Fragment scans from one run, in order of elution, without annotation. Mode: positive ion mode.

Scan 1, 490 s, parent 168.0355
mz <- c(168.033, 152.087, 152.034, 152.010, 151.111, 151.094, 151.072, 151.014, 150.082, 149.092, 126.065, 125.087, 124.085, 124.055, 123.087, 111.005, 109.070, 93.072, 89.062, 86.951, 85.097, 84.959)
intensity <- c(44, 11, 5, 12, 7, 15, 17, 100, 10, 6, 10, 35, 17, 8, 8, 5, 12, 8, 19, 9, 8, 9)

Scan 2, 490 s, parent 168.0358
mz <- c(168.036, 153.096, 152.905, 152.014, 151.085, 151.013, 150.073, 133.087, 126.080, 126.062, 125.096, 125.064, 124.090, 110.061, 109.062, 109.033, 108.997, 82.031)
intensity <- c(42, 10, 5, 7, 41, 100, 11, 10, 8, 24, 25, 9, 13, 17, 12, 9, 20, 13)

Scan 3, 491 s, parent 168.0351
mz <- c(168.035, 152.097, 152.009, 151.096, 151.050, 151.011, 150.106, 150.086, 150.059, 138.126, 133.106, 126.111, 126.069, 125.087, 111.049, 109.066, 108.998, 107.099, 89.058, 79.054)
intensity <- c(36, 4, 10, 20, 7, 100, 3, 4, 3, 4, 4, 6, 8, 13, 5, 4, 6, 5, 6, 4)

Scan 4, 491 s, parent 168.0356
mz <- c(168.037, 151.092, 151.060, 151.012, 150.101, 150.072, 141.098, 127.044, 126.094, 126.065, 125.090, 124.086, 124.033, 110.056, 109.075, 108.999, 108.859, 108.035, 82.027)
intensity <- c(57, 23, 12, 100, 7, 13, 7, 5, 6, 7, 20, 12, 6, 5, 10, 18, 4, 5, 16)

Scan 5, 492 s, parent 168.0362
mz <- c(168.038, 151.097, 151.040, 151.012, 150.086, 150.059, 140.110, 127.066, 126.094, 125.076, 124.090, 123.080, 109.078, 109.058, 109.004, 107.963, 102.968, 98.069, 89.058)
intensity <- c(65, 14, 2, 100, 5, 9, 2, 2, 10, 15, 7, 7, 4, 9, 5, 10, 7, 5, 4)

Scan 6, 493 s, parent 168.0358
mz <- c(168.037, 152.014, 151.096, 151.067, 151.012, 150.101, 150.057, 135.062, 126.062, 125.088, 124.086, 110.004, 93.070, 84.957, 84.064, 70.075)
intensity <- c(57, 4, 24, 2, 100, 5, 7, 6, 7, 23, 15, 6, 5, 6, 5, 9)

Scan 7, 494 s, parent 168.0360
mz <- c(168.035, 151.096, 151.077, 151.012, 150.940, 150.074, 149.068, 139.999, 136.055, 126.063, 125.085, 122.000, 116.093, 113.065, 111.041, 108.871, 107.029)
intensity <- c(50, 27, 8, 100, 4, 15, 5, 8, 6, 9, 14, 8, 5, 2, 8, 6, 6)

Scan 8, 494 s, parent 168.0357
mz <- c(168.039, 152.082, 151.114, 151.089, 151.062, 151.033, 151.012, 150.052, 149.065, 141.093, 138.089, 127.089, 127.064, 126.087, 125.089, 125.071, 122.057, 110.084, 91.060, 82.030)
intensity <- c(21, 7, 11, 12, 10, 5, 100, 11, 9, 5, 7, 6, 6, 6, 15, 12, 3, 6, 6, 11)

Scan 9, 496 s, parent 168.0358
mz <- c(168.037, 164.885, 152.012, 151.098, 151.013, 126.094, 125.093, 124.079, 111.014, 109.066, 107.064, 83.021)
intensity <- c(63, 8, 14, 15, 100, 10, 31, 19, 9, 12, 8, 8)

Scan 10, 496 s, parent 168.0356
mz <- c(152.014, 151.100, 151.045, 151.012, 150.065, 141.055, 132.053, 126.074, 125.088, 124.086, 123.087, 109.058, 109.043, 108.998, 108.053, 95.085, 90.063, 89.064, 81.048)
intensity <- c(5, 7, 11, 100, 19, 4, 5, 12, 18, 3, 4, 4, 4, 12, 4, 5, 5, 6, 6)

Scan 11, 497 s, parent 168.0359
mz <- c(168.035, 151.113, 151.091, 151.072, 151.047, 151.012, 150.055, 140.083, 133.085, 127.087, 125.090, 109.065, 102.022, 100.048, 97.064, 95.943)
intensity <- c(59, 8, 16, 15, 7, 100, 8, 16, 9, 9, 19, 27, 7, 4, 6, 4)

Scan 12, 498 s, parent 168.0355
mz <- c(168.036, 152.080, 152.012, 151.096, 151.070, 151.011, 150.933, 150.104, 133.083, 127.076, 126.065, 125.107, 125.081, 123.083, 109.102, 107.969, 106.986, 105.031, 90.065)
intensity <- c(65, 9, 10, 23, 8, 100, 6, 13, 9, 10, 10, 11, 41, 4, 7, 14, 13, 12, 8)

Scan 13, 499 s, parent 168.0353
mz <- c(168.035, 152.009, 151.114, 151.093, 151.012, 150.068, 150.054, 139.093, 127.095, 126.101, 126.074, 125.096, 124.113, 124.089, 123.079, 110.094, 109.075, 109.001, 107.973, 103.877, 77.108)
intensity <- c(69, 7, 9, 45, 100, 17, 16, 10, 12, 6, 7, 23, 11, 9, 7, 7, 11, 19, 13, 10, 14)

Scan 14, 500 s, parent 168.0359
mz <- c(168.038, 161.205, 152.009, 151.096, 151.045, 151.012, 150.987, 150.091, 130.078, 127.060, 124.086, 122.093, 107.971, 107.087, 82.026)
intensity <- c(42, 6, 4, 20, 9, 100, 13, 5, 8, 7, 23, 6, 6, 10, 8)

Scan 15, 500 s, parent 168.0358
mz <- c(168.038, 152.014, 151.074, 151.011, 150.068, 149.884, 149.092, 139.185, 126.125, 126.065, 123.083, 100.084, 89.058, 82.028)
intensity <- c(66, 8, 5, 100, 23, 4, 9, 4, 8, 7, 7, 15, 21, 7)

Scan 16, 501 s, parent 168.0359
mz <- c(168.039, 163.101, 151.092, 151.012, 150.092, 150.062, 150.038, 149.080, 148.872, 146.904, 145.843, 133.090, 126.073, 125.082, 124.082, 122.069, 121.098, 115.894, 109.074, 109.000, 107.042, 82.039)
intensity <- c(58, 6, 34, 100, 11, 4, 12, 14, 7, 8, 10, 25, 18, 22, 11, 32, 9, 6, 17, 8, 16, 10)

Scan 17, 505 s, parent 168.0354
mz <- c(168.035, 152.012, 151.098, 151.011, 150.070, 144.994, 136.053, 126.087, 125.092, 124.062, 123.929, 123.072, 110.055, 108.051, 89.058)
intensity <- c(31, 5, 15, 100, 10, 7, 3, 7, 19, 5, 7, 6, 6, 7, 3)

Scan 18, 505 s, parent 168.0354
mz <- c(168.035, 152.095, 152.073, 152.015, 151.089, 151.055, 151.036, 151.011, 127.076, 127.040, 126.069, 125.069, 124.089, 123.118, 111.062, 110.082, 109.069, 109.039, 109.019, 109.004, 86.060, 85.044)
intensity <- c(27, 4, 5, 6, 5, 4, 10, 100, 5, 7, 5, 4, 5, 5, 6, 6, 10, 7, 6, 6, 5, 5)

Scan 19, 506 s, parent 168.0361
mz <- c(168.039, 152.073, 152.014, 151.093, 151.060, 151.012, 150.089, 136.042, 135.060, 125.088, 121.030, 109.080, 109.003, 108.064, 107.963, 106.961)
intensity <- c(51, 4, 14, 20, 3, 100, 5, 5, 4, 7, 6, 10, 12, 5, 4, 7)

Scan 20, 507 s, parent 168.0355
mz <- c(168.035, 151.101, 151.062, 151.011, 150.959, 150.066, 149.930, 133.097, 133.081, 127.075, 126.111, 125.082, 124.085, 110.096, 109.084, 109.064, 109.001, 84.957, 82.880, 82.026)
intensity <- c(68, 8, 6, 100, 8, 36, 6, 11, 3, 7, 10, 8, 29, 10, 21, 9, 31, 7, 9, 9)

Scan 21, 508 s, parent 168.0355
mz <- c(168.036, 151.094, 151.012, 150.094, 150.062, 140.080, 126.076, 126.054, 126.038, 125.088, 125.077, 125.071, 124.084, 111.054, 109.058, 106.972, 81.071)
intensity <- c(27, 6, 100, 4, 14, 4, 4, 6, 5, 12, 12, 8, 3, 4, 5, 4, 5)

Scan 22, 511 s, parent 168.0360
mz <- c(168.036, 165.933, 163.012, 152.139, 152.080, 151.098, 151.042, 151.010, 139.098, 128.084, 127.084, 127.058, 126.062, 125.087, 124.073, 111.043, 109.029, 109.000, 89.064)
intensity <- c(27, 12, 9, 5, 9, 20, 20, 100, 7, 10, 6, 10, 10, 40, 8, 9, 9, 18, 11)

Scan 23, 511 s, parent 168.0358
mz <- c(168.035, 152.011, 151.113, 151.083, 151.012, 150.057, 140.087, 133.035, 127.098, 126.069, 125.085, 124.091, 109.108, 109.029, 108.998, 82.950)
intensity <- c(97, 9, 9, 20, 100, 9, 6, 9, 4, 18, 35, 19, 16, 11, 12, 15)

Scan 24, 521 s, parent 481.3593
mz <- c(481.364, 479.350, 465.312, 464.320, 445.384, 444.362, 431.374, 430.377, 424.323, 423.314, 418.930, 413.375, 411.351, 356.211, 301.259, 288.233, 246.194, 245.192, 235.197, 234.194, 233.191, 97.029)
intensity <- c(100, 8, 1, 1, 1, 2, 2, 11, 1, 1, 1, 1, 1, 1, 1, 1, 1, 1, 1, 4, 2, 1)

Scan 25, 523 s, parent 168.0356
mz <- c(168.037, 152.114, 152.029, 152.011, 151.828, 151.096, 151.014, 150.101, 150.062, 149.948, 127.084, 126.059, 125.935, 125.078, 124.091, 124.071, 108.996, 107.084, 82.035)
intensity <- c(97, 6, 11, 12, 5, 13, 100, 11, 12, 11, 13, 20, 12, 12, 15, 10, 8, 13, 12)

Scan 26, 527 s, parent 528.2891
mz <- c(511.265, 470.373, 469.365, 467.352, 453.251, 452.251, 451.306, 451.246, 364.197, 363.194, 351.190, 324.163, 323.163, 282.154, 281.152, 264.145, 263.143, 83.051)
intensity <- c(6, 6, 38, 3, 6, 27, 5, 100, 4, 20, 3, 3, 12, 5, 18, 3, 17, 12)

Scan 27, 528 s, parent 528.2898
mz <- c(511.265, 470.368, 469.425, 469.365, 467.350, 453.258, 452.251, 451.247, 411.217, 364.199, 363.193, 324.160, 323.164, 282.159, 281.153, 264.145, 263.142, 83.051)
intensity <- c(5, 17, 2, 57, 2, 7, 28, 100, 2, 4, 17, 2, 11, 3, 21, 4, 16, 6)

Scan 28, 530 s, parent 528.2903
mz <- c(487.374, 470.368, 469.365, 453.257, 452.250, 451.248, 363.192, 323.161, 281.154, 263.143, 83.051, 83.023)
intensity <- c(5, 29, 100, 3, 15, 46, 5, 5, 7, 4, 3, 3)

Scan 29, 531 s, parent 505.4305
mz <- c(467.345, 465.322, 448.388, 447.383, 430.374, 429.433, 429.374, 412.340, 411.363, 402.384, 401.379, 383.361, 353.286, 307.263, 207.211, 205.118, 191.146, 177.110, 175.144, 165.127, 161.129, 147.117)
intensity <- c(2, 5, 8, 34, 16, 3, 100, 2, 22, 8, 38, 4, 4, 3, 7, 2, 2, 3, 4, 6, 4, 8)

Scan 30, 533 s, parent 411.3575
mz <- c(411.361, 393.353, 284.184, 282.169, 266.174, 264.159, 259.204, 246.193, 245.188, 234.192, 233.189, 228.123, 227.178, 226.106, 215.180, 210.112, 208.095, 201.162, 190.086, 179.180, 123.116, 109.102)
intensity <- c(70, 10, 9, 24, 26, 13, 8, 12, 49, 11, 100, 35, 11, 18, 21, 27, 11, 10, 14, 11, 30, 17)

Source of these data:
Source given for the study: eudicotyledons
Mass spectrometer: Maxis II q-TOF
Preparation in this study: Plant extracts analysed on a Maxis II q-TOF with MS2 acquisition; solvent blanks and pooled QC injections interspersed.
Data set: Various plant parts
Keywords: Euphorbia, LC-MS
